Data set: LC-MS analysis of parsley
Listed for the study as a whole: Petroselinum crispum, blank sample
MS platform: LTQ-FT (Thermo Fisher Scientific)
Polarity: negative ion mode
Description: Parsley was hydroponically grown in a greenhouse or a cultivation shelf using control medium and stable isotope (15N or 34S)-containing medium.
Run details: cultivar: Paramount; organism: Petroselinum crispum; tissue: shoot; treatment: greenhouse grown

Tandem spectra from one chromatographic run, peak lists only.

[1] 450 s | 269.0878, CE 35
Strong [over 33%] | 222.9611,225.1433
Medium [8 to 33%] | 148.9966,151.0235,181.0834,183.1020,197.0143,201.1614,226.1453,227.0950

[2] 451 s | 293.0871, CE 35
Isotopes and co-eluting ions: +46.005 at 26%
Strong [over 33%] | 161.0506,275.0143
Medium [8 to 33%] | 100.8593,130.8536,173.1154,233.1619,236.2454,249.0456,262.7326,265.3254

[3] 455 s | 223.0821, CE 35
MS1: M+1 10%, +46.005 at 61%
Strong [over 33%] | 162.9856

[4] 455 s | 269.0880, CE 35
Strong [over 33%] | 148.9713,223.0693,225.0430
Medium [8 to 33%] | 151.0659,201.0801,226.1333,227.1156,251.0279
Weak [up to 8%] | 182.9986,241.0378

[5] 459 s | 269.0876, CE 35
Strong [over 33%] | 223.0806,225.0178
Medium [8 to 33%] | 149.0733,151.0117,181.0938,182.9427,201.0098,226.1211,227.1743,250.8850

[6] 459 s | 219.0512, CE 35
Strong [over 33%] | 173.0039,174.9375
Medium [8 to 33%] | 75.1051,144.9092,163.1707,182.8156,190.8813,200.8417
Weak [up to 8%] | 173.9478,204.2116

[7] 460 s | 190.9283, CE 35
Strong [over 33%] | 146.8850
Medium [8 to 33%] | 173.1137
Weak [up to 8%] | 85.0386,127.0793

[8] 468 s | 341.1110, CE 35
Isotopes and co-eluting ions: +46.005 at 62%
Strong [over 33%] | 179.0554,295.0334,297.0259
Medium [8 to 33%] | 113.0048,295.8379,298.0757,310.8351,323.2773,331.8312
Weak [up to 8%] | 284.2323

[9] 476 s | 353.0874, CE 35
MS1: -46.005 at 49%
Strong [over 33%] | 262.8917,307.1181,309.0226
Weak [up to 8%] | 218.8565,264.8718,321.9704,334.7368

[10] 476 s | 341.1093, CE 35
Strong [over 33%] | 178.8774,294.9911,296.9498
Medium [8 to 33%] | 113.0105,119.0169,268.2186,298.0919,323.1829,326.2072
Weak [up to 8%] | 160.9551

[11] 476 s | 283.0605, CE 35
Strong [over 33%] | 268.1002
Weak [up to 8%] | 236.9558,239.1059,264.8571

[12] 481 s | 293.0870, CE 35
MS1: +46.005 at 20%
Strong [over 33%] | 161.0298,173.1017,233.0541,247.0795,249.0543,274.8985
Medium [8 to 33%] | 143.0076,144.9263,236.2663,277.8184

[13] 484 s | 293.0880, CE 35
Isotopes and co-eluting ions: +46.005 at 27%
Strong [over 33%] | 160.9624,236.0679,248.7726
Medium [8 to 33%] | 143.0210,212.8142,221.0379,233.2657,246.9114,265.1145,274.9485

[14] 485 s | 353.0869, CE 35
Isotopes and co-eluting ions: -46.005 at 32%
Strong [over 33%] | 262.8548,307.0143
Medium [8 to 33%] | 308.9141
Weak [up to 8%] | 334.7695,339.1492

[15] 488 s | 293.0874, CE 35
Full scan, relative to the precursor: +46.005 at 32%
Strong [over 33%] | 131.0316,161.0043,249.0815,275.0508
Medium [8 to 33%] | 145.0435,167.0153,175.1353,236.9226,265.0823,275.9109

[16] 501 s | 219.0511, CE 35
Strong [over 33%] | 173.0736,174.8643,200.8290
Medium [8 to 33%] | 120.9452,128.9792,190.0401,190.9927,202.8359,204.0936
Weak [up to 8%] | 146.9014

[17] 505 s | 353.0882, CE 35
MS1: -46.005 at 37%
Strong [over 33%] | 262.9282,307.0157
Medium [8 to 33%] | 264.7594,309.0175
Weak [up to 8%] | 334.9211

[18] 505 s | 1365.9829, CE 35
Strong [over 33%] | 1105.9070,1205.7383

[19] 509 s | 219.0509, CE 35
Strong [over 33%] | 173.0719,174.9786,201.1652
Medium [8 to 33%] | 161.1284,180.8557,203.0638
Weak [up to 8%] | 162.9308,186.8181,190.1222,191.1588

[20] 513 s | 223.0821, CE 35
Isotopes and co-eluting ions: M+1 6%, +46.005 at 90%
Strong [over 33%] | 162.9705

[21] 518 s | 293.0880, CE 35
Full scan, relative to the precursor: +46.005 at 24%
Strong [over 33%] | 131.0473,161.0628,174.9589,246.9320,249.1198,274.9852
Medium [8 to 33%] | 124.9296,233.0428,237.0530,262.9279

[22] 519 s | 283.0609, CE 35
Strong [over 33%] | 268.1140
Medium [8 to 33%] | 239.0906
Weak [up to 8%] | 237.0079

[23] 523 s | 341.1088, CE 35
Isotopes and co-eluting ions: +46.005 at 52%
Strong [over 33%] | 179.0144,295.0502,296.9143,322.9187
Medium [8 to 33%] | 143.0731,161.0275,214.9695,250.7783,297.7861,313.0946

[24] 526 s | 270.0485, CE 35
Strong [over 33%] | 224.0810,225.2251
Medium [8 to 33%] | 148.9734,183.1402,197.1041,201.1578,202.0725,226.2720,227.1820,242.1113

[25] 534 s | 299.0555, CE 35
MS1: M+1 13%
Strong [over 33%] | 284.0194

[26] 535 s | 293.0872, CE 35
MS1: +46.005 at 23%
Strong [over 33%] | 131.0712,160.9719,221.1567,249.0425,274.9947
Medium [8 to 33%] | 236.0048,247.0229,263.0121,265.2677,266.2515

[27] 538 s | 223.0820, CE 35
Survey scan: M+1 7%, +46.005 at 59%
Strong [over 33%] | 163.0506

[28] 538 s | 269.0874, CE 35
Strong [over 33%] | 148.9656,223.0114,224.9555
Medium [8 to 33%] | 150.9937,183.0367,200.9706,226.0403,227.0444
Weak [up to 8%] | 181.0710,251.0547

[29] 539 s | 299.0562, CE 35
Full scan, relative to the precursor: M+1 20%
Strong [over 33%] | 284.1509

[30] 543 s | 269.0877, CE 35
Strong [over 33%] | 223.0797,224.9694
Medium [8 to 33%] | 149.0344,151.1100,181.0331,201.1322,227.0928,250.9670
Weak [up to 8%] | 183.1437,226.0104

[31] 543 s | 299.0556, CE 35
Strong [over 33%] | 283.9497

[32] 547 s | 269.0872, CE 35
Strong [over 33%] | 222.9927,225.1647
Medium [8 to 33%] | 148.9892,151.0045,182.9734,201.1161,226.1426,227.0156
Weak [up to 8%] | 180.9953,224.1692

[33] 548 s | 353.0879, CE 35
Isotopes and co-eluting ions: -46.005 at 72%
Strong [over 33%] | 262.8552,307.0067
Medium [8 to 33%] | 264.9457,308.8636,335.1516
Weak [up to 8%] | 163.0551,218.8868

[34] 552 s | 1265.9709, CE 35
Strong [over 33%] | 1105.6320,1106.2335
Medium [8 to 33%] | 470.1339,1005.7086

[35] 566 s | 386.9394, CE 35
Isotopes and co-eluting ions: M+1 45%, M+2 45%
Strong [over 33%] | 272.9338

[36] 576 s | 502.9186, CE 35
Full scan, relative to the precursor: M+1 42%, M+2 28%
Strong [over 33%] | 272.9230,386.9478,388.1072,388.9758
Medium [8 to 33%] | 274.1097,274.9979

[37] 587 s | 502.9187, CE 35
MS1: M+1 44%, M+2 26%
Strong [over 33%] | 389.0183
Medium [8 to 33%] | 273.0107,274.0327,275.0020,386.8549,388.1155

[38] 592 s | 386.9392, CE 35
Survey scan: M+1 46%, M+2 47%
Strong [over 33%] | 273.0120

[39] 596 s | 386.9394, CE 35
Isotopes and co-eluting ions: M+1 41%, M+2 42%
Strong [over 33%] | 272.9711

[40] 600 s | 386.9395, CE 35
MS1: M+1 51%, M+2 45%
Strong [over 33%] | 272.9108

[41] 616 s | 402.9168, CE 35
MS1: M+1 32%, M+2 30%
Strong [over 33%] | 288.9446

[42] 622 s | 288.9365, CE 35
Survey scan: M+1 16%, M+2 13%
Strong [over 33%] | 175.0310
Medium [8 to 33%] | 159.0006,244.8851

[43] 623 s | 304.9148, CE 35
Strong [over 33%] | 174.8746
Medium [8 to 33%] | 260.9436
Weak [up to 8%] | 158.9788,230.9111

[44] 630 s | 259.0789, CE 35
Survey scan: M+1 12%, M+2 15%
Strong [over 33%] | 213.0585
Medium [8 to 33%] | 231.0102

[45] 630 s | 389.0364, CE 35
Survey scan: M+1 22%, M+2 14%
Strong [over 33%] | 174.9879,275.1245
Medium [8 to 33%] | 130.9380,273.1021,304.9908,343.0526
Weak [up to 8%] | 146.9845,158.9986,259.1450,344.8889

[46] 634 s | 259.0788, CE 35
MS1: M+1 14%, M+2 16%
Strong [over 33%] | 174.9114,213.1045
Medium [8 to 33%] | 231.0870
Weak [up to 8%] | 196.0795

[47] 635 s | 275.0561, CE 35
Strong [over 33%] | 229.0684
Medium [8 to 33%] | 145.0948,155.9598,158.9818,160.9349,190.9327,227.0885,230.9530,247.0265
Weak [up to 8%] | 225.0505

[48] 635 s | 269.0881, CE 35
Strong [over 33%] | 223.0638,225.0914
Medium [8 to 33%] | 149.0299,150.9221,159.0251,183.0380,197.0440,201.1226,226.1603,227.0426

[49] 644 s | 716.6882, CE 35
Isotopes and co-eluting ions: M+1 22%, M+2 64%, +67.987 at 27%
Strong [over 33%] | 464.4435,548.3304,632.3464
Medium [8 to 33%] | 631.7292
Weak [up to 8%] | 296.7651

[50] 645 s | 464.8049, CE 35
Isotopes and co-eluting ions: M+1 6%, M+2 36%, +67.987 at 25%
Strong [over 33%] | 380.5330
Medium [8 to 33%] | 296.7448

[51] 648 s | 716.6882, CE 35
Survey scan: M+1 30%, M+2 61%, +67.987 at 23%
Strong [over 33%] | 464.3357,548.5275,632.3325
Medium [8 to 33%] | 296.8255,547.7429
Weak [up to 8%] | 464.9482

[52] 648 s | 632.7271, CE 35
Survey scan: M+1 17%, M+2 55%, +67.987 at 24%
Strong [over 33%] | 548.3425
Medium [8 to 33%] | 296.7343,380.1790,380.8054,463.8981

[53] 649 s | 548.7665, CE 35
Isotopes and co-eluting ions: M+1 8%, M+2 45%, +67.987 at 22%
Strong [over 33%] | 464.4165
Medium [8 to 33%] | 296.8666,463.7271

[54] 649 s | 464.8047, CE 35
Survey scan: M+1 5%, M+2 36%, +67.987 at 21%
Strong [over 33%] | 296.9533
Medium [8 to 33%] | 296.2095

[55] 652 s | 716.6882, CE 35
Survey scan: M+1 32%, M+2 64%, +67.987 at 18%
Strong [over 33%] | 548.3570,632.2440
Weak [up to 8%] | 463.9294,631.0123

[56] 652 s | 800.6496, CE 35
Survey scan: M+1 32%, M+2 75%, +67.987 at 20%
Strong [over 33%] | 464.5147,548.3657,632.2548,716.2390
Medium [8 to 33%] | 715.6206
Weak [up to 8%] | 296.7041

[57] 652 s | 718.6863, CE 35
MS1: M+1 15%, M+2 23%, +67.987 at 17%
Strong [over 33%] | 550.3045,634.2534
Medium [8 to 33%] | 298.7354,382.1486,464.3384,548.4379,592.1260,635.0016
Weak [up to 8%] | 380.3940,466.2555

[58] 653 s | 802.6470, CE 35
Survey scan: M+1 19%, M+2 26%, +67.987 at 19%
Strong [over 33%] | 548.3570,550.3009,634.3833,718.2567
Medium [8 to 33%] | 464.6965,465.8600,632.4155,633.6719,716.1423,717.3364

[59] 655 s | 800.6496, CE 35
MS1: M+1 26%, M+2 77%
Strong [over 33%] | 548.4893,632.3050,716.3956
Medium [8 to 33%] | 380.4489,547.8470,631.6297,714.3289,715.3334
Weak [up to 8%] | 296.6944,463.9640

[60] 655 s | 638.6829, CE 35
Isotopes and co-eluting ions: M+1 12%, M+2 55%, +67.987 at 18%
Strong [over 33%] | 470.6531,554.4365

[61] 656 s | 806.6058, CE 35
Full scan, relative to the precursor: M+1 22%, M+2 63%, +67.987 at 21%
Strong [over 33%] | 638.5698,722.2472
Medium [8 to 33%] | 554.5469,637.9376

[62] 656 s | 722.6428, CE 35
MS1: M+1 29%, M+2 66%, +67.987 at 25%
Strong [over 33%] | 554.5663,638.5284
Medium [8 to 33%] | 470.8038,636.7852

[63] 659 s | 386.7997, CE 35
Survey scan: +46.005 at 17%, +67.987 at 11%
Strong [over 33%] | 302.8153

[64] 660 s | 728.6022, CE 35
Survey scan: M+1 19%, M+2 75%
Strong [over 33%] | 644.4691
Medium [8 to 33%] | 560.5225
Weak [up to 8%] | 642.6317

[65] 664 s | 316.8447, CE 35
Strong [over 33%] | 270.9181
Medium [8 to 33%] | 233.0146

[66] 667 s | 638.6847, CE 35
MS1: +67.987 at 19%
Strong [over 33%] | 554.3568
Weak [up to 8%] | 551.9442,552.8723

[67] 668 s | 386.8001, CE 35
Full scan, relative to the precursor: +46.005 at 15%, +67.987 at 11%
Strong [over 33%] | 302.9454

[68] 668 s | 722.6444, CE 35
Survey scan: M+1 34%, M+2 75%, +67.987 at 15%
Strong [over 33%] | 637.8322,638.4554
Medium [8 to 33%] | 554.5926,636.8380
Weak [up to 8%] | 470.7000,586.6637

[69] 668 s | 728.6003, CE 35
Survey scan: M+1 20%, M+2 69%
Strong [over 33%] | 644.4388
Medium [8 to 33%] | 554.1072,560.7004,617.8784
Weak [up to 8%] | 642.6002

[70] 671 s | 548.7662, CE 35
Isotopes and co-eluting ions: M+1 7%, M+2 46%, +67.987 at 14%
Strong [over 33%] | 463.9892,464.6539
Medium [8 to 33%] | 462.0059,463.3330
Weak [up to 8%] | 483.5161

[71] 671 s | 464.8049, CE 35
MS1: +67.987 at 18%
Strong [over 33%] | 378.1313,378.9043
Medium [8 to 33%] | 297.3371,308.9527,321.1774,344.9151
Weak [up to 8%] | 302.7634,366.9440,381.4197

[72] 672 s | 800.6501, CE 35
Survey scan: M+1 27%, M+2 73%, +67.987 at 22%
Strong [over 33%] | 548.5370,632.4417,715.5956,716.3580
Medium [8 to 33%] | 296.7710,464.3147,547.8419,631.7898,634.3030
Weak [up to 8%] | 713.6660

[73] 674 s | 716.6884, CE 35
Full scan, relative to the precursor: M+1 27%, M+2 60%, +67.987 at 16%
Strong [over 33%] | 548.4467,631.8955,632.6393
Medium [8 to 33%] | 464.1760,547.6462,550.6192,554.8929,608.6801,610.1408,652.7989

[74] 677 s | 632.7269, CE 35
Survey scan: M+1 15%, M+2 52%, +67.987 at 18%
Strong [over 33%] | 463.9658,547.4088,548.1058,548.7443
Medium [8 to 33%] | 296.9399,378.1329,428.7135
Weak [up to 8%] | 512.4276

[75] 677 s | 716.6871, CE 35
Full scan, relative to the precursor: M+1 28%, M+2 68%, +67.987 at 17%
Strong [over 33%] | 548.2847,632.3400
Medium [8 to 33%] | 464.0484,464.6581,550.6092,584.0215,630.4931,670.5921
Weak [up to 8%] | 380.3942,580.4639

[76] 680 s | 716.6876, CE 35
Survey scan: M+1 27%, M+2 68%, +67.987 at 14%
Strong [over 33%] | 380.4069,464.3002,548.4250,631.9549,632.5942
Medium [8 to 33%] | 516.9080,547.4562,601.9691,669.1226,670.6530

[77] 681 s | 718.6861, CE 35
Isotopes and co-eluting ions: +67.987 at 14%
Strong [over 33%] | 634.6800
Medium [8 to 33%] | 375.9562,466.4146,550.3135,550.9452,633.0147,633.9955,672.8531
Weak [up to 8%] | 380.7173,657.9985

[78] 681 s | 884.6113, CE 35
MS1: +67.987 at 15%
Strong [over 33%] | 548.3187,632.3046,716.1772,799.7885,800.5058
Medium [8 to 33%] | 464.3951,713.7189,838.0274
Weak [up to 8%] | 798.8510,838.7112

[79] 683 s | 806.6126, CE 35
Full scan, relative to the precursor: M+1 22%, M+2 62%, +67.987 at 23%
Strong [over 33%] | 638.3271,721.9557,722.6566
Weak [up to 8%] | 554.6530,759.5757,788.6777

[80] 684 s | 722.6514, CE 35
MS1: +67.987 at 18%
Strong [over 33%] | 638.4451,676.4180
Medium [8 to 33%] | 592.4793
Weak [up to 8%] | 554.4092,636.0161

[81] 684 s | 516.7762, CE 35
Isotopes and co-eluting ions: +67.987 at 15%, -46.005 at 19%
Strong [over 33%] | 337.1456,432.8381
Medium [8 to 33%] | 293.2499,430.8723,498.9747

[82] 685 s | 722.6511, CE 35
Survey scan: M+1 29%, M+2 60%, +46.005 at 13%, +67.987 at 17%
Strong [over 33%] | 638.4832,676.4417
Medium [8 to 33%] | 554.4643,592.4807
Weak [up to 8%] | 470.7479,636.7062

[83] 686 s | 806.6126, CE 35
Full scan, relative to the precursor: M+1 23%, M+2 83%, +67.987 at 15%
Strong [over 33%] | 638.3174,722.5311
Medium [8 to 33%] | 554.5112,720.4688,721.8693
Weak [up to 8%] | 638.9581

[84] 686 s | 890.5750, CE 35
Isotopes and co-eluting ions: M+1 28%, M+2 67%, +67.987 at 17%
Strong [over 33%] | 722.3361,806.4750
Medium [8 to 33%] | 638.4084,805.8675
Weak [up to 8%] | 804.2285,805.0337,843.8198,844.4493,854.6070

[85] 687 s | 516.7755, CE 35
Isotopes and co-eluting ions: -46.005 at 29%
Strong [over 33%] | 432.7030
Medium [8 to 33%] | 293.1424,337.0894,430.9011

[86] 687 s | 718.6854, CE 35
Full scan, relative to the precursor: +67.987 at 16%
Strong [over 33%] | 550.4272,634.5089
Medium [8 to 33%] | 464.1981,466.2982

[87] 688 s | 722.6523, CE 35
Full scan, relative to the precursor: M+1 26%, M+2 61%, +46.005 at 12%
Strong [over 33%] | 638.5453,676.4334
Medium [8 to 33%] | 554.6512,592.6497,636.5910

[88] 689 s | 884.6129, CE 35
Strong [over 33%] | 464.4426,548.5285,632.0518,716.3373,800.2996
Medium [8 to 33%] | 296.7374,380.3445,632.7041,715.6621,754.6418

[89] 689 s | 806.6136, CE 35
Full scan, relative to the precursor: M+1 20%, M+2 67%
Strong [over 33%] | 638.5903,722.3506
Medium [8 to 33%] | 739.6205
Weak [up to 8%] | 554.3289,704.6645,719.7543,748.9268,760.4813

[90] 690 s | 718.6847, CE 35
Strong [over 33%] | 634.4303
Medium [8 to 33%] | 382.6662,466.2663,548.7353,549.9565,550.6470
Weak [up to 8%] | 631.8461

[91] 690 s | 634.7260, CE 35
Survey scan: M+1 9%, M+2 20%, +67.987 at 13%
Strong [over 33%] | 550.5888
Medium [8 to 33%] | 464.3557,466.4495
Weak [up to 8%] | 549.1754

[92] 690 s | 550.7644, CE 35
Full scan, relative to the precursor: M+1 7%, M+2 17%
Strong [over 33%] | 466.5465
Medium [8 to 33%] | 464.2396
Weak [up to 8%] | 296.7322,532.6825

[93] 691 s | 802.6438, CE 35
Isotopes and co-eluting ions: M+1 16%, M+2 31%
Strong [over 33%] | 634.5134,718.3387
Medium [8 to 33%] | 550.2689,719.0617
Weak [up to 8%] | 464.2758,548.3591,631.8741,756.7441

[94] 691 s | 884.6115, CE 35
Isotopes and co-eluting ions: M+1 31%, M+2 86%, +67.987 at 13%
Strong [over 33%] | 548.5327,632.3288,716.1442,800.0990
Medium [8 to 33%] | 464.7065,716.9630,754.3779,798.6389
Weak [up to 8%] | 738.5037

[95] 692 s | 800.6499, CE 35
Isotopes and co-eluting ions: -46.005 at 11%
Strong [over 33%] | 716.4714
Medium [8 to 33%] | 464.6661,548.2054
Weak [up to 8%] | 380.0947,715.2776

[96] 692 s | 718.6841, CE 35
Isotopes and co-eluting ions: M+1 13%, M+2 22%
Strong [over 33%] | 548.4904,550.3115,634.4157
Medium [8 to 33%] | 464.2606,466.1200,466.7775,632.6767
Weak [up to 8%] | 380.7195,382.9277

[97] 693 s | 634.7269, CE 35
Strong [over 33%] | 466.3359,550.4977
Medium [8 to 33%] | 297.1003,380.8337,466.9904
Weak [up to 8%] | 588.2696

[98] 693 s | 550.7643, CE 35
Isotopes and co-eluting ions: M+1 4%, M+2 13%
Strong [over 33%] | 466.5546
Medium [8 to 33%] | 380.0851,380.8357,464.0245
Weak [up to 8%] | 465.2119,534.2395

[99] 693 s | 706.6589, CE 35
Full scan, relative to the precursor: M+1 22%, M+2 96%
Strong [over 33%] | 538.3112,622.3391
Medium [8 to 33%] | 453.8602
Weak [up to 8%] | 286.8399

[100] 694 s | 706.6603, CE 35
Strong [over 33%] | 538.4938,622.3074
Weak [up to 8%] | 370.2850,621.3095,660.5235
